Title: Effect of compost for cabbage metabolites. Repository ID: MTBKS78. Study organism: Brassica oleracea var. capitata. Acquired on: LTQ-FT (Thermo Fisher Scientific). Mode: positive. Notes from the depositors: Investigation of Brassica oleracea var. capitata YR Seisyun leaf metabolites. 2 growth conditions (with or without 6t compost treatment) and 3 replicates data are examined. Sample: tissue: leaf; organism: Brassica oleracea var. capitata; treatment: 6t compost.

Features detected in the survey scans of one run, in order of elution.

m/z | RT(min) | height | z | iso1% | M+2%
345.282 | 41.24 | 1.3e4 | - | - | -
810.954 | 41.24 | 9.3e3 | - | - | -
562.343 | 41.24 | 9.1e3 | - | - | -
559.864 | 41.24 | 9.1e3 | - | - | -
603.365 | 41.27 | 1.6e4 | - | - | -
454.279 | 41.27 | 1.4e4 | - | - | -
684.468 | 41.27 | 1.3e4 | - | - | -
405.196 | 41.27 | 1.2e4 | - | - | -
266.232 | 41.30 | 3.6e4 | - | - | -
308.000 | 41.30 | 1.8e4 | - | - | -
454.287 | 41.30 | 1.6e4 | - | - | -
609.237 | 41.30 | 9.5e3 | - | - | -
315.093 | 41.33 | 1.5e4 | - | - | -
779.503 | 41.33 | 9.3e3 | - | - | -
339.345 | 41.37 | 2.4e4 | - | - | -
117.590 | 41.37 | 1.1e4 | - | - | -
188.016 | 41.40 | 2.2e4 | - | - | -
358.368 | 41.43 | 3.0e4 | - | - | -
253.086 | 41.43 | 2.4e4 | - | - | -
715.454 | 41.43 | 1.5e4 | - | - | -
723.459 | 41.43 | 1.2e4 | - | - | -
378.018 | 41.43 | 8.9e3 | - | - | -
599.409 | 41.46 | 3.1e4 | - | - | -
811.902 | 41.46 | 1.2e4 | - | - | -
640.286 | 41.46 | 1.1e4 | - | - | -
608.268 | 41.46 | 8.5e3 | - | - | -
376.287 | 41.46 | 7.9e3 | - | - | -
383.367 | 41.50 | 1.9e4 | - | - | -
1102.626 | 41.50 | 1.0e4 | - | - | -
779.526 | 41.50 | 8.5e3 | - | - | -
249.206 | 41.53 | 1.5e4 | - | - | -
1118.764 | 41.53 | 9.1e3 | - | - | -
378.048 | 41.53 | 9.0e3 | - | - | -
405.209 | 41.53 | 8.7e3 | - | - | -
235.187 | 41.53 | 7.3e3 | - | - | -
308.000 | 41.56 | 2.5e4 | - | - | -
304.634 | 41.56 | 1.6e4 | - | - | -
117.589 | 41.56 | 1.4e4 | - | - | -
779.542 | 41.60 | 4.5e4 | 1 | 33 | -
726.345 | 41.60 | 1.2e4 | - | - | -
